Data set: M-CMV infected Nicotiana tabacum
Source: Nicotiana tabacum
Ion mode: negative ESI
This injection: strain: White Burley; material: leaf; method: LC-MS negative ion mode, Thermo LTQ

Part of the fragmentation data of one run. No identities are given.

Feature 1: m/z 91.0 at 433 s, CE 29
(90.7 m/z, 100)
(88.7 m/z, 1)

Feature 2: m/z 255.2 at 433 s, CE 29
(255.3 m/z, 100)
(245.9 m/z, 25)
(244.9 m/z, 21)
(243.4 m/z, 12)
(242.7 m/z, 18)
(241.6 m/z, 15)
(240.9 m/z, 8)
(237.3 m/z, 43)
(232.0 m/z, 13)
(211.1 m/z, 10)

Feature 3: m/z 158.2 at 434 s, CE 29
(158.1 m/z, 100)
(140.8 m/z, 1)
(139.0 m/z, 2)
(128.9 m/z, 1)
(114.0 m/z, 1)
(112.9 m/z, 3)
(111.9 m/z, 2)

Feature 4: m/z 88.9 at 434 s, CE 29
(88.8 m/z, 100)
(88.0 m/z, 12)

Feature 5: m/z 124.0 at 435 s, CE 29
(123.8 m/z, 31)
(105.9 m/z, 2)
(104.9 m/z, 13)
(103.8 m/z, 2)
(92.9 m/z, 4)
(79.5 m/z, 72)
(61.7 m/z, 100)

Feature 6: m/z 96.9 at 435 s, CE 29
(96.7 m/z, 100)
(52.7 m/z, 3)

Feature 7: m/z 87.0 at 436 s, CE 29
(86.7 m/z, 100)
(85.9 m/z, 8)

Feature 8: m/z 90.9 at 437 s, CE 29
(90.8 m/z, 100)
(89.1 m/z, 2)

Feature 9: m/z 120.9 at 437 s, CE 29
(120.8 m/z, 100)
(102.8 m/z, 3)
(100.8 m/z, 1)
(92.8 m/z, 10)
(91.7 m/z, 2)
(60.7 m/z, 1)

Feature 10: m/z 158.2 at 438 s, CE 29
(158.1 m/z, 100)
(140.9 m/z, 1)
(139.0 m/z, 3)
(128.9 m/z, 1)
(114.1 m/z, 1)
(112.9 m/z, 2)
(111.9 m/z, 2)
(111.1 m/z, 1)

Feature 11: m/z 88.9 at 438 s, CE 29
(88.8 m/z, 100)
(87.9 m/z, 9)

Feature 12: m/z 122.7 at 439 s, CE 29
(122.9 m/z, 100)
(105.2 m/z, 6)
(103.8 m/z, 9)
(101.9 m/z, 2)
(94.7 m/z, 7)
(90.9 m/z, 1)
(77.7 m/z, 11)
(61.9 m/z, 1)
(59.7 m/z, 7)
(58.7 m/z, 3)
